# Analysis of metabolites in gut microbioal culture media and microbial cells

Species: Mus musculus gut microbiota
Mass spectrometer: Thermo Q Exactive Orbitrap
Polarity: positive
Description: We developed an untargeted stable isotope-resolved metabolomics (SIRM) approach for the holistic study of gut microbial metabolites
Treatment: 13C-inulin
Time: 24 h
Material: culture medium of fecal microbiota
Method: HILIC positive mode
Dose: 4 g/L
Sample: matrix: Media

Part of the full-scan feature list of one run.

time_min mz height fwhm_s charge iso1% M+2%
2.59 135.030 2.1e6 11 - - -
2.59 260.123 1.5e6 20 - - -
2.59 253.194 1.2e6 14 - - -
2.59 115.087 1.1e6 16 - - -
2.59 257.100 1.1e6 11 - - -
2.59 88.022 1.0e6 10 - - -
2.59 219.080 8.5e5 10 - - -
2.59 194.084 7.9e5 31 - - -
2.59 124.087 7.7e5 17 - - -
2.61 100.076 8.2e6 84 - - -
2.61 147.076 2.8e6 11 - - -
2.61 395.177 2.5e6 14 1 25 -
2.61 138.091 2.2e6 39 - - -
2.61 156.104 1.4e6 9 - - -
2.61 170.075 1.2e6 27 - - -
2.61 154.097 1.1e6 10 - - -
2.61 260.196 1.1e6 16 - - -
2.61 162.076 1.0e6 17 - - -
2.61 348.158 1.0e6 9 - - -
2.61 257.058 8.7e5 21 - - -
2.61 294.181 8.0e5 20 - - -
2.61 446.206 7.7e5 16 - - -
2.63 187.107 2.2e6 23 - - -
2.63 247.121 1.8e6 10 - - -
2.63 397.184 1.6e6 16 - - -
2.63 234.085 1.5e6 11 - - -
2.66 176.092 7.3e6 17 1 6 -
2.66 233.103 1.4e6 27 - - -
2.66 215.102 1.2e6 16 - - -
2.66 244.111 9.4e5 10 - - -
2.68 212.095 7.4e6 44 1 10 -
2.68 147.086 3.8e6 13 - - -
2.68 241.154 3.5e6 34 - - -
2.68 282.146 2.4e6 23 - - -
2.68 130.050 2.0e6 16 - - -
2.68 281.143 1.9e6 20 - - -
2.68 104.071 1.6e6 34 - - -
2.68 279.137 1.4e6 20 - - -
2.68 251.114 9.4e5 13 - - -
2.71 283.150 1.9e6 23 1 30 -
2.71 142.063 1.8e6 13 - - -
2.71 280.140 1.7e6 23 - - -
2.71 146.083 1.1e6 10 - - -
2.73 474.304 1.5e6 14 - - -
2.73 81.045 1.1e6 9 - - -
2.73 326.263 8.1e5 31 - - -
2.73 473.300 8.0e5 13 - - -
2.75 327.266 3.0e6 41 - - -
2.75 259.128 2.7e6 20 - - -
2.75 265.097 1.3e6 27 - - -
2.75 129.076 8.7e5 11 - - -
2.78 150.049 6.0e6 21 - - -
2.78 260.167 4.1e6 16 1 13 -
2.78 148.097 3.3e6 21 - - -
2.78 343.233 1.2e6 23 - - -
2.78 136.076 1.2e6 39 - - -
2.78 264.131 8.6e5 16 - - -
2.78 175.116 8.1e5 27 - - -
2.78 355.044 7.7e5 27 - - -
2.85 124.076 2.2e6 27 - - -
2.85 187.144 1.7e6 34 - - -
2.85 116.080 1.7e6 43 - - -
2.85 356.051 1.4e6 21 1 17 -
2.85 203.117 1.2e6 23 - - -
2.87 215.093 8.4e5 76 - - -
2.90 86.061 4.6e6 81 - - -
2.90 184.095 1.2e6 26 - - -
2.92 110.060 4.6e6 41 1 8 -
2.92 209.103 4.3e6 33 1 10 -
2.92 169.076 2.1e6 40 - - -
2.92 246.152 1.5e6 14 1 13 -
2.92 121.084 1.2e6 30 - - -
2.94 189.048 1.7e6 31 - - -
2.94 209.092 8.0e5 41 - - -
2.97 239.113 1.7e6 36 - - -
3.01 232.136 1.2e6 11 - - -
3.06 149.023 2.1e6 11 1 13 -
3.13 585.269 1.7e6 19 1 36 -
3.23 257.092 1.0e6 10 1 23 -
3.25 192.087 6.5e6 11 - - -
3.25 191.084 2.2e6 11 - - -
3.25 184.060 8.5e5 13 - - -
3.30 204.105 1.5e6 13 1 22 -
3.30 247.107 8.3e5 13 - - -
3.35 224.104 3.6e6 14 - - -
3.35 222.098 3.2e6 14 - - -
3.35 220.091 1.9e6 14 - - -
3.35 223.101 1.5e6 11 - - -
3.35 221.095 8.2e5 13 - - -
3.42 206.157 2.5e6 14 1 12 -
3.42 202.144 2.1e6 14 1 22 -
3.42 204.150 1.6e6 14 - - -
3.42 196.133 1.1e6 16 - - -
3.42 236.128 8.7e5 14 - - -
3.44 167.154 1.1e6 36 - - -
3.44 200.128 8.8e5 17 - - -
3.47 379.171 1.3e6 19 - - -
3.47 102.128 9.9e5 29 - - -
3.47 238.134 8.7e5 13 - - -
3.49 393.171 1.7e6 10 - - -
3.49 381.186 1.4e6 20 - - -
3.51 240.141 1.6e6 21 1 17 -
3.51 242.048 1.4e6 10 - - -
3.51 113.108 1.2e6 30 - - -
3.51 128.072 1.0e6 23 - - -
3.51 232.063 9.8e5 10 - - -
3.51 169.086 8.7e5 27 - - -
3.51 135.102 8.3e5 51 - - -
3.54 260.037 2.1e6 11 - - -
3.54 261.041 9.4e5 10 - - -
3.54 136.115 8.3e5 39 - - -
3.56 365.181 1.6e6 17 1 20 -
3.59 385.218 5.5e6 14 - - -
3.59 193.100 1.3e6 11 - - -
3.61 194.103 3.7e6 10 - - -
3.61 345.053 3.4e6 13 1 20 -
3.61 195.106 3.0e6 11 - - -
3.61 384.214 1.9e6 14 - - -
3.61 279.170 1.5e6 14 - - -
3.61 173.063 1.5e6 11 - - -
3.61 489.157 1.2e6 16 - - -
3.63 133.105 6.2e6 47 1 15 4
3.63 245.186 4.1e6 11 1 15 -
3.63 204.123 1.3e6 13 - - -
3.63 139.075 1.3e6 20 - - -
3.63 182.117 1.2e6 9 - - -
3.63 137.119 1.0e6 39 - - -
3.66 208.082 5.7e6 14 - - -
3.66 408.310 5.3e6 20 1 25 -
3.66 192.141 1.4e6 11 1 23 26
3.68 266.087 6.1e6 11 1 15 26
3.68 206.075 3.6e6 13 - - -
3.68 188.128 2.2e6 13 - - -
3.68 160.079 1.5e6 11 - - -
3.68 207.079 1.3e6 13 - - -
3.68 270.101 1.2e6 11 - - -
3.68 259.165 1.1e6 13 - - -
3.70 522.378 6.3e6 14 1 35 9
3.70 190.135 3.7e6 11 - - -
3.70 114.092 3.7e6 21 1 8 -
3.70 284.139 3.5e6 14 1 27 -
3.70 209.085 3.0e6 14 - - -
3.70 436.341 2.5e6 19 1 25 -
3.70 224.119 2.5e6 10 - - -
3.70 191.138 1.9e6 11 - - -
3.70 204.069 1.8e6 16 1 20 -
3.70 325.060 1.6e6 11 - - -
3.70 289.139 1.4e6 13 - - -
3.70 144.129 1.0e6 11 - - -
3.70 285.032 8.8e5 10 - - -
3.73 239.139 2.5e6 19 - - -
3.73 391.164 1.2e6 11 - - -
3.73 88.076 9.7e5 29 - - -
3.75 116.107 1.0e6 29 - - -
3.75 263.142 8.2e5 9 - - -
3.75 170.118 7.7e5 17 - - -
3.78 206.157 4.8e6 9 1 18 -
3.78 432.181 4.5e6 6 - - -
3.78 366.334 4.2e6 9 - - -
3.78 365.080 2.8e6 9 1 19 -
3.78 224.113 2.4e6 19 - - -
3.78 225.188 2.0e6 10 - - -
3.78 204.150 1.8e6 13 - - -
3.78 207.178 1.8e6 9 - - -
3.78 313.287 1.6e6 10 - - -
3.78 415.155 1.5e6 7 - - -
3.78 279.231 1.4e6 14 - - -
3.78 328.320 1.4e6 10 1 24 -
3.78 365.331 1.3e6 9 - - -
3.78 232.100 1.2e6 9 - - -
3.78 452.286 1.1e6 9 - - -
3.78 547.252 1.1e6 7 - - -
3.78 222.107 1.1e6 20 - - -
3.78 246.242 1.0e6 9 - - -
3.78 144.982 9.9e5 24 - - -
3.78 111.081 9.5e5 9 - - -
3.78 370.031 9.2e5 17 - - -
3.78 205.154 8.7e5 7 - - -
3.78 225.117 8.2e5 16 - - -
3.78 473.040 8.1e5 6 - - -
3.80 387.206 6.6e6 9 - - -
3.80 147.055 6.3e6 9 - - -
3.80 416.158 4.5e6 6 - - -
3.80 468.281 4.1e6 7 - - -
3.80 370.179 2.6e6 6 - - -
3.80 386.203 2.0e6 4 - - -
3.80 364.318 1.8e6 6 - - -
3.80 124.076 1.6e6 17 - - -
3.80 354.202 1.6e6 13 - - -
3.80 435.180 1.2e6 7 - - -
3.80 230.048 1.2e6 6 - - -
3.80 311.271 1.1e6 6 - - -
3.80 175.075 9.1e5 6 - - -
3.80 425.239 9.1e5 9 - - -
3.82 169.076 6.9e6 6 - - -
3.82 310.118 5.4e6 7 - - -
3.82 524.394 4.7e6 6 - - -
3.82 307.201 4.6e6 7 - - -
3.82 431.287 3.7e6 7 - - -
3.82 300.289 3.1e6 6 - - -
3.82 179.084 2.9e6 7 - - -
3.82 170.075 2.6e6 6 - - -
3.82 256.085 2.4e6 6 - - -
3.82 159.047 2.1e6 4 - - -
3.82 430.284 1.5e6 6 - - -
3.82 342.202 9.4e5 10 - - -
3.82 186.112 8.6e5 24 - - -
3.85 122.127 8.2e6 7 - - -
3.85 102.092 8.1e6 6 - - -
3.85 271.053 7.4e6 6 - - -
3.85 253.165 6.7e6 6 - - -
3.85 171.113 6.6e6 6 - - -
3.85 302.305 6.4e6 4 - - -
3.85 114.065 6.3e6 4 - - -
3.85 208.046 6.1e6 7 - - -
3.85 156.104 5.7e6 4 - - -
3.85 267.145 5.6e6 6 - - -
3.85 146.060 5.5e6 6 - - -
3.85 120.121 5.5e6 10 - - -
3.85 295.204 5.4e6 6 - - -
3.85 607.380 5.1e6 6 - - -
3.85 218.211 4.9e6 6 - - -
3.85 208.154 4.8e6 4 - - -
3.85 101.062 4.8e6 6 - - -
3.85 164.082 4.6e6 6 - - -
3.85 108.045 4.5e6 4 - - -
3.85 311.199 4.5e6 7 - - -
3.85 302.196 4.2e6 6 - - -
3.85 305.185 4.1e6 7 - - -
3.85 154.086 4.0e6 7 - - -
3.85 411.260 4.0e6 4 - - -
3.85 134.071 4.0e6 6 - - -
3.85 354.213 3.7e6 6 - - -
3.85 287.149 3.6e6 4 - - -
3.85 385.244 3.5e6 4 - - -
3.85 83.061 3.4e6 6 - - -
3.85 124.087 3.4e6 7 - - -
3.85 387.179 3.3e6 9 - - -
3.85 102.055 3.3e6 9 - - -
3.85 220.172 3.2e6 9 - - -
3.85 447.226 3.1e6 4 - - -
3.85 210.058 3.1e6 7 - - -
3.85 286.194 3.0e6 4 - - -
3.85 346.187 2.9e6 4 - - -
3.85 249.135 2.9e6 9 - - -
3.85 153.102 2.7e6 7 - - -
3.85 330.202 2.7e6 6 - - -
3.85 123.092 2.7e6 4 - - -
3.85 397.181 2.6e6 7 - - -
3.85 121.124 2.5e6 10 - - -
3.85 265.154 2.5e6 10 - - -
3.85 155.118 2.4e6 4 - - -
3.85 322.176 2.4e6 9 - - -
3.85 439.291 2.4e6 6 - - -
3.85 131.072 2.4e6 9 - - -
3.85 155.091 2.3e6 11 - - -
3.85 129.102 2.2e6 10 - - -
3.85 152.071 2.1e6 11 - - -
3.85 367.233 2.0e6 4 - - -
3.85 279.170 2.0e6 4 - - -
3.85 136.076 2.0e6 6 - - -
3.85 131.118 1.9e6 9 - - -
3.85 213.159 1.8e6 7 - - -
3.85 139.086 1.8e6 11 - - -
3.85 130.050 1.7e6 10 - - -
3.85 416.268 1.6e6 6 - - -
3.85 218.166 1.6e6 9 - - -
3.85 145.099 1.5e6 9 - - -
3.85 302.149 1.5e6 10 - - -
3.85 179.118 1.4e6 10 - - -
3.85 245.149 1.4e6 11 - - -
3.85 74.061 1.3e6 13 - - -
3.87 373.273 7.5e6 20 1 21 -
3.87 163.062 7.4e6 7 - - -
3.87 283.105 6.8e6 7 - - -
3.87 170.081 6.7e6 10 - - -
3.87 178.108 6.5e6 10 - - -
3.87 194.066 6.3e6 7 - - -
3.87 591.317 6.1e6 7 1 47 -
3.87 125.071 6.0e6 9 - - -
3.87 286.176 5.9e6 23 1 17 -
3.87 183.113 5.4e6 7 - - -
3.87 262.118 5.3e6 4 - - -
3.87 142.026 5.3e6 6 - - -
3.87 157.097 5.1e6 6 - - -
3.87 397.207 4.8e6 7 - - -
3.87 419.205 4.7e6 7 - - -
3.87 127.087 4.6e6 6 - - -
3.87 417.190 4.5e6 7 - - -
3.87 415.174 4.5e6 7 - - -
3.87 411.234 4.2e6 6 - - -
3.87 285.112 4.2e6 6 - - -
3.87 128.072 4.2e6 6 - - -
3.87 534.291 3.9e6 7 1 33 -
3.87 324.145 3.9e6 6 - - -
3.87 190.053 3.8e6 7 - - -
3.87 355.262 3.8e6 7 1 24 -
3.87 291.170 3.7e6 6 - - -
3.87 181.097 3.7e6 7 - - -
3.87 209.092 3.6e6 6 - - -
3.87 398.258 3.4e6 6 - - -
3.87 259.107 3.3e6 6 - - -
3.87 192.060 3.3e6 6 - - -
3.87 143.081 3.3e6 10 - - -
3.87 496.275 3.2e6 7 - - -
3.87 312.191 3.2e6 13 - - -
3.87 273.159 3.2e6 6 - - -
3.87 375.289 2.9e6 7 - - -
3.87 243.087 2.7e6 6 - - -
3.87 463.141 2.7e6 4 - - -
3.87 233.103 2.6e6 11 - - -
3.87 303.170 2.5e6 7 - - -
3.87 174.112 2.5e6 7 - - -
3.87 141.102 2.2e6 7 - - -
3.87 294.172 2.2e6 6 - - -
3.87 128.107 2.1e6 7 - - -
3.87 115.087 2.0e6 9 - - -
3.87 354.158 1.9e6 6 - - -
3.87 139.123 1.9e6 6 - - -
3.87 386.230 1.8e6 6 - - -
3.87 378.213 1.6e6 7 - - -
3.87 149.071 1.5e6 9 - - -
3.87 635.338 1.4e6 7 - - -
3.87 222.058 1.3e6 6 - - -
3.87 274.112 1.2e6 13 - - -
3.87 174.058 1.2e6 11 - - -
3.87 304.132 9.8e5 7 - - -
3.87 233.113 8.9e5 9 - - -
3.87 417.211 8.5e5 9 - - -
3.87 146.063 7.9e5 13 - - -
3.87 306.166 7.7e5 6 - - -
3.90 426.320 7.9e6 6 - - -
3.90 291.147 6.8e6 7 - - -
3.90 201.123 6.1e6 7 - - -
3.90 494.293 5.2e6 7 - - -
3.90 300.155 4.6e6 7 - - -
3.90 290.144 3.7e6 9 - - -
3.90 251.114 3.5e6 19 - - -
3.90 206.085 2.5e6 16 - - -
3.90 286.115 1.8e6 6 - - -
3.90 288.137 1.6e6 7 - - -
3.90 414.171 1.5e6 6 - - -
3.90 297.168 1.4e6 6 - - -
3.90 70.065 1.4e6 9 - - -
3.90 309.086 1.4e6 6 - - -
3.90 236.031 1.2e6 7 - - -
3.90 148.070 1.1e6 11 - - -
3.90 210.112 1.0e6 13 - - -
3.90 314.170 1.0e6 11 - - -
3.92 175.016 6.3e6 7 - - -
3.92 243.134 6.2e6 9 - - -
3.92 435.200 6.2e6 9 - - -
3.92 177.032 5.8e6 7 - - -
3.92 292.151 5.3e6 7 - - -
3.92 270.093 5.2e6 10 - - -
3.92 444.255 4.3e6 9 - - -
3.92 260.052 4.0e6 9 - - -
3.92 199.144 2.5e6 9 - - -
3.92 159.121 2.5e6 7 - - -
3.92 172.006 2.1e6 6 - - -
3.92 330.165 2.1e6 10 - - -
3.92 427.247 2.0e6 7 - - -
3.92 559.307 1.6e6 10 - - -
3.92 434.197 1.4e6 9 - - -
3.92 352.197 1.4e6 6 - - -
3.92 429.152 1.3e6 6 - - -
3.92 167.081 1.3e6 11 - - -
3.92 177.105 1.3e6 7 - - -
3.92 120.039 1.3e6 6 - - -
3.92 288.101 1.1e6 7 - - -
3.92 399.197 9.9e5 7 - - -
3.92 160.043 7.8e5 9 - - -
3.94 178.044 7.3e6 21 - - -
3.94 151.061 1.5e6 7 - - -
3.94 188.048 1.5e6 9 - - -
3.94 226.047 1.5e6 6 - - -
3.94 185.071 1.4e6 7 - - -
3.94 174.013 1.4e6 6 - - -
3.94 235.143 1.2e6 9 - - -
3.94 383.192 8.5e5 7 - - -
3.94 217.118 8.0e5 13 - - -
3.97 113.071 5.7e6 7 - - -
3.97 215.102 2.3e6 7 - - -
3.97 209.128 1.7e6 19 - - -
3.97 133.042 1.7e6 19 - - -
3.97 147.086 1.3e6 7 - - -
3.99 227.139 4.7e6 16 - - -
3.99 162.105 1.2e6 7 - - -
3.99 249.114 1.2e6 7 - - -
3.99 214.994 1.1e6 6 - - -
4.01 151.081 3.2e6 9 - - -
4.01 131.016 2.8e6 13 - - -
4.01 271.107 2.3e6 9 - - -
4.01 104.044 1.8e6 16 - - -
4.01 173.092 1.4e6 10 - - -
4.01 260.142 1.4e6 9 - - -
4.01 194.092 1.0e6 7 - - -
4.01 151.048 9.2e5 7 - - -
4.01 102.038 8.8e5 13 - - -
4.01 167.075 8.7e5 10 - - -
